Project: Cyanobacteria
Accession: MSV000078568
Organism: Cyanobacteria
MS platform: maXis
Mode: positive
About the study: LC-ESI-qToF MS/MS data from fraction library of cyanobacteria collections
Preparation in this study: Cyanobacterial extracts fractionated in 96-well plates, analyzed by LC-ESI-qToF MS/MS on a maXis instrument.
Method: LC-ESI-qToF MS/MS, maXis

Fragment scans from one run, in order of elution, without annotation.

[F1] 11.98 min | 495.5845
strong (>30%): 158.9652 226.9515
medium (5-30%): 90.9768 118.8690 226.2545 226.2874 235.1281 242.2812 243.2901 270.3145 271.3229 282.3103 292.9578 294.9336 318.7828 323.8015 354.0174 362.9243 381.1897 381.2597 416.9670 429.7125 453.7790 492.4380 492.4735 493.3922 493.4517
weak (<5%): 184.8956

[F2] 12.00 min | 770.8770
strong (>30%): 226.9510 566.8914
medium (5-30%): 158.9642 227.9544 228.9624 253.9799 267.1782 292.9611 294.9413 307.1586 336.9273 362.9289 388.9682 430.9124 431.9122 498.9032 568.8840 634.8798 639.0221 702.8587 703.6237 703.8790 706.8526 736.0079 768.7675
weak (<5%): 320.2446 360.9401 567.8922

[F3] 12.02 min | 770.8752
strong (>30%): 226.9509 498.9011
medium (5-30%): 90.9748 158.9619 164.9868 175.1298 180.1344 189.1654 227.9592 265.9565 294.9501 358.3323 362.9236 403.1733 430.9139 494.0641 566.8875 567.8864 591.5211 634.8768 702.8786 766.5314
weak (<5%): 108.0758 159.9646 292.9269 364.9319 432.9275 499.8177

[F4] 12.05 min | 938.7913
strong (>30%): 158.9673 226.9516
medium (5-30%): 200.9485 211.1483 216.9184 229.0833 274.1619 291.9849 311.2041 319.9284 327.0292 362.9285 430.9103 446.8851 447.8953 498.8979 566.9000 567.8885 626.7980 634.8692 635.8631 667.8026 671.1494 703.8890 766.9493 770.8594 838.8328 867.2970

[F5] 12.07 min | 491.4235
strong (>30%): 158.9698 226.9532 240.2889 242.2750 243.2904 252.8652 270.2712 270.3092 286.9099 322.8501 357.1422 397.4091 421.2369 425.1341 431.3854 447.4069 453.3679 469.7090 471.3745 488.1075 488.8290 489.3021 489.3855 489.4250 489.5084 489.8009

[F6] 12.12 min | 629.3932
strong (>30%): 158.9605 181.1110 218.9220 226.9541 294.9440 303.3072 313.3071 348.1678 353.8983 362.9265 407.8991 461.9868 490.9344 493.1255 522.5750 536.9152 537.5056 551.5102 561.2641 562.2499 564.4172 566.8889 587.5461 592.8883 600.3738 609.0647 626.3926 627.4830

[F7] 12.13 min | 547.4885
strong (>30%): 135.1190 158.9649 270.2419 272.1984 299.2762 344.1285 434.9225 445.9981 448.3926 448.8647 456.8386 460.3458 470.3262 482.2560 488.8774 499.3654 500.7271 503.4783 544.4018 545.3636 545.4118 545.5622 545.8467
medium (5-30%): 227.9613 311.1867 311.2990 405.3189 545.2379

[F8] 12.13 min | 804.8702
strong (>30%): 146.1171 226.9513 430.9122
medium (5-30%): 147.0943 158.9640 242.1713 248.0878 259.0897 262.1738 277.0957 294.9412 334.1498 362.9280 363.2888 364.9291 475.4238 487.3299 498.8972 634.8744 669.5472 742.1933 757.5876 770.8452 801.6946 802.6313 802.6918 802.7321 802.9071

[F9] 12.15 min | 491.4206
strong (>30%): 150.9322 216.9257 226.9514 239.9558 242.2950 243.9395 270.3156 284.9045 289.9482 346.2171 357.1512 367.3544 393.2862 394.9929 417.3007 425.1365 431.3853 447.3605 447.7689 448.7042 449.3915 467.1807 471.3320 478.8966 489.2423 489.3091 489.4217 489.5284

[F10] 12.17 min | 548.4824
strong (>30%): 270.2416 298.2719 326.3049
medium (5-30%): 194.0934 199.0849 212.1117 223.1311 271.0791 271.2457 282.2664 291.1516 299.2726 327.3092 328.3085 338.7076 415.1155 434.9294 458.7701 474.4855 486.9637 489.4321 508.4138 511.3112 514.4622 518.8361 545.3640 545.4366 546.3615

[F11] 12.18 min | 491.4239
strong (>30%): 142.0620 146.1180 216.9236 226.9537 237.1092 240.2759 242.2820 242.9608 243.2897 270.3130 314.8260 319.8777 352.8956 353.0591 392.2519 393.1826 431.3784 434.3445 443.2064 447.7677 487.8072 488.3263 488.8303 489.0210 489.3485 489.3945 489.4258 489.8128

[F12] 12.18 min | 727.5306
strong (>30%): 685.4350 686.4368
medium (5-30%): 226.9539 264.2682 687.4354
weak (<5%): 134.0822 243.9482 277.1743 277.2108 304.9859 362.3589 362.8781 517.4274 522.4277 529.2726 589.4897 592.0823 595.4232 627.8728 658.1627 659.5009 663.4692 664.4595 675.7693 686.3246 687.5381 725.5088 726.0213

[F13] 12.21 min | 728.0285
strong (>30%): 685.4338 686.4392
medium (5-30%): 226.9503 685.6529 687.4437 688.4399 726.4601
weak (<5%): 158.9747 227.9550 243.9425 312.2931 333.3133 406.0639 448.7208 479.0706 507.5312 522.8564 536.3567 591.8414 597.2711 660.7907 665.4572 684.3176 685.3435 686.6528 698.4714 698.5135 712.7418

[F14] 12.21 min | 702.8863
strong (>30%): 158.9642 226.9512 430.9151
medium (5-30%): 294.9378 362.9269 363.9322 431.9184 439.1994 498.9002 566.8912 634.8811 698.9894 699.4965 700.6290
weak (<5%): 263.1317 268.9677 273.9117 413.2701 432.9144 483.4630 494.5655 499.8959 567.8955 634.9305 637.4200 644.4790 700.5590 700.9939

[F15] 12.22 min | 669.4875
strong (>30%): 226.9518 362.9318
medium (5-30%): 158.9616 193.1249 227.9613 256.2977 269.9672 283.2746 287.9493 294.9413 301.2729 311.2934 312.2935 329.2427 347.1883 430.9142 477.8699 500.9070 523.6128 530.8367 571.3033 605.0199 605.4899 634.8805 635.8986 640.8159 646.6625 667.4996

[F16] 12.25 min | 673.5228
strong (>30%): 158.9629 178.1052 226.9553 265.9662 270.2411 330.2498 362.9220 392.3427 404.9279 413.3133 430.9135 458.3569 466.5347 498.8926 520.3967 541.4650 547.3572 555.4692 558.8089 566.8677 615.6072 640.9347 651.8578 669.9848 670.4748 670.9551 671.5074
medium (5-30%): 438.4059

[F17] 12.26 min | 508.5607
strong (>30%): 166.0901 226.9505 256.2628 284.2901 312.3216 371.1607 372.1632 439.1435
medium (5-30%): 80.8706 116.8897 147.0937 177.1632 186.1855 242.0713 242.9203 245.0686 270.1035 285.2766 294.9361 335.2589 435.2737 484.9806 492.5078 503.3786 505.3105 505.4370 505.8009 506.1903

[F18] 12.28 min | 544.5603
strong (>30%): 270.2423 298.2735 326.3036
medium (5-30%): 119.0814 122.0948 156.1467 158.9694 180.9925 194.1986 215.0660 216.9264 226.9478 242.2075 243.9605 263.0919 298.3085 299.2788 342.2103 349.9361 354.3352 405.9346 475.3786 478.4424 489.4037 505.0001 513.3160 526.5244 542.8453

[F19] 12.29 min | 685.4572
strong (>30%): 77.0448 158.9648 172.0446 226.9548 362.9313 366.8862 393.2041 403.2352 404.9069 430.9102 479.9128 508.5956 528.3964 548.4587 551.2259 574.9532 608.8838 615.5062 617.8859 650.8956 669.2186 683.4496 683.6307
medium (5-30%): 277.1756 378.8904 481.8722 598.2554 646.0056

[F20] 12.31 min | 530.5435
strong (>30%): 226.9526
medium (5-30%): 65.9412 129.9853 132.8712 156.9866 158.9625 162.9387 207.9568 227.9572 255.2222 270.2389 355.9643 357.6559 362.9259 430.9139 440.8109 455.2836 465.2344 466.3174 470.9354 472.4307 489.3708 501.0972 511.2871 523.3172 527.3172 528.3986

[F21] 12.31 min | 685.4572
strong (>30%): 226.9529 683.4265
medium (5-30%): 163.1140 270.2520 281.1554 291.1935 294.9443 317.9564 326.2923 358.3562 360.3706 362.9339 363.9418 388.8439 420.9027 443.8410 489.0627 504.3722 542.7923 549.4517 549.4890 556.8652 557.8519 573.1412 605.8135 619.4828 682.5764 683.7050

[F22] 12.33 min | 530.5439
strong (>30%): 226.9498
medium (5-30%): 158.9628 225.9468 227.1808 227.9543 244.9571 253.0965 255.9761 283.1106 298.3028 299.3004 310.1415 362.9220 362.9551 371.1519 395.2859 420.8901 450.4472 452.5148 455.4616 465.2159 465.4880 495.8409 524.4282 526.6042 527.3168 528.3089 528.5466

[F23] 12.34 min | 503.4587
strong (>30%): 132.0855 158.9624 187.0344 226.9513 228.9569 231.9295 232.0204 234.8510 249.1075 256.2691 293.9231 296.9468 359.2455 368.9164 371.1614 393.1326 430.9105 436.0563 439.1743 459.3644 498.8542 498.9209 500.5172 501.3370 501.3868 501.5235

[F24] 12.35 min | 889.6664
strong (>30%): 158.9575 158.9775 190.1388 200.9498 226.9522 227.9553 294.9352 355.2136 417.2970 447.8830 458.4479 463.4380 466.5361 467.4866 507.1286 507.4557 524.8293 539.2301 551.2393 579.2588 581.3547 583.5543 610.2658 686.5433 696.3809 708.8186 810.7534 887.5467

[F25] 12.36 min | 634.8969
strong (>30%): 158.9651 226.9522 362.9261 430.9135
medium (5-30%): 64.9513 156.9850 169.0950 209.8179 228.9544 290.7731 294.9402 296.2072 311.2893 347.1223 363.9219 364.9321 431.9176 447.8993 455.3268 474.3148 482.5381 496.8839 498.9046 499.9182 560.3041 586.4435 598.3900 631.4938

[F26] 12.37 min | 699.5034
strong (>30%): 158.9647 226.9521 362.9294 430.9156
medium (5-30%): 218.9166 264.0530 270.9824 273.9057 320.2319 370.2945 383.4014 388.3228 431.9167 498.8963 558.8448 566.8945 613.4477 614.4438 643.4835 696.6497
weak (<5%): 227.9559 265.0791 312.1677 327.2461 634.8698 642.8641 697.4435 697.6095

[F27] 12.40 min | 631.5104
strong (>30%): 226.9514 362.9254 430.9124
medium (5-30%): 122.1063 132.9858 158.9423 158.9644 158.9925 159.9709 170.1884 194.0636 195.1073 227.9463 294.9396 310.3063 319.2220 322.2464 371.1673 425.1303 430.7411 431.9120 467.5597 498.9015 522.6205 627.2369 628.6546 629.3770 629.4724

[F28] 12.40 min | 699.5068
strong (>30%): 158.9657 226.9519 362.9255 430.9144
medium (5-30%): 250.1073 284.9148 288.0202 294.2439 294.9391 311.2886 361.2397 364.9330 373.3365 431.9203 458.2093 496.8118 498.9042 533.4625 537.1458 566.8893 612.8670 632.5024 633.5214 635.9287 669.4547 697.0427 697.6334 699.4999

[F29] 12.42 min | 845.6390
strong (>30%): 135.0036 146.0342 158.9637 226.9503 234.0738 256.8777 291.1857 310.9128 319.2169 362.9227 371.1632 372.1568 404.9422 430.9187 437.1912 439.1396 509.5690 566.2581 566.8779 569.3925 573.3771 624.8416 633.0861 669.1865 671.4174 713.0044 810.2485 843.5712

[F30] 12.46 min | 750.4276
strong (>30%): 709.3777 710.3806 711.3770
medium (5-30%): 87.8795 158.9611 202.9904 218.9219 226.9520 245.1782 270.9784 343.1251 362.9203 385.2300 446.8810 467.5294 610.9028 632.5958 655.3362 681.2297 687.5758 693.3436 709.5496 711.0877 712.3817 727.3486 746.8506 747.8475 748.8790

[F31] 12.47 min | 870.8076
strong (>30%): 226.9501
medium (5-30%): 158.9654 194.7905 209.1233 215.0847 243.9405 294.9419 294.9918 354.8910 362.9272 430.8360 430.9128 431.7659 498.9033 566.8864 592.2683 593.2762 594.2727 598.9654 631.4951 679.5064 702.0847 704.8662 736.8303 770.8507 867.5433
weak (<5%): 146.1136 388.8501

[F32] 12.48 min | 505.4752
strong (>30%): 130.1257 175.9447 177.1265 184.8868 200.1001 224.1612 256.2639 256.3005 257.2667 265.9666 267.1231 284.2986 284.9225 362.9355 371.1608 388.8601 410.8175 437.1390 439.0068 439.1434 441.1734 475.3233 479.2360 484.8459 502.4957 503.4362 503.5157 503.8303

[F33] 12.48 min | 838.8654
strong (>30%): 226.9507 362.9241 430.9117 566.8893 634.8705
medium (5-30%): 158.9627 159.9653 227.9610 270.7717 305.1602 358.9507 363.9371 498.9002 567.8883 635.8792 702.8631 703.8755 704.8898 770.8508 835.5643
weak (<5%): 233.1854 366.1956 369.1987 421.9597 431.0131 432.9073 559.4308 658.4156

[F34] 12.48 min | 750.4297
strong (>30%): 709.3785 710.3820 711.3791
medium (5-30%): 226.9524 693.3533 712.3799 746.8439 747.8517
weak (<5%): 158.9632 201.0471 209.9382 262.9118 265.1494 310.2987 335.0557 430.9033 447.8906 497.3699 521.2331 568.9741 639.0276 685.4344 695.3448 699.3761 702.8685 710.6729 713.3866 748.8487

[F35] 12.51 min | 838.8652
strong (>30%): 226.9523 566.8894
medium (5-30%): 69.0440 158.9651 227.9520 294.9358 362.9280 430.9149 505.4565 568.8942 634.8705 702.8645 703.8881 704.8653 770.8475
weak (<5%): 122.0712 216.9244 298.9047 358.0999 431.9132 495.2563 499.9261 506.4810 585.4404 587.5416 706.4737 771.8452 836.5865

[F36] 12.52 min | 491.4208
strong (>30%): 121.1011 122.0954 158.9617 162.9412 188.9115 216.9156 218.9191 226.9482 227.9434 230.9304 242.2812 268.2926 270.3061 294.9373 352.8249 352.8996 354.2804 363.7936 368.4160 418.2082 431.3776 454.3582 488.4325 489.2944 489.4234 489.4876

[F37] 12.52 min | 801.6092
strong (>30%): 158.9619 226.9502
medium (5-30%): 217.9250 233.1859 285.8423 295.9430 318.8795 319.2279 352.9034 359.1212 362.9314 371.1329 377.9882 400.9626 430.9064 498.8997 505.4809 522.5934 523.5947 527.9387 566.8872 607.7790 620.4526 634.9307 667.5049 692.8545 702.8673 739.3015
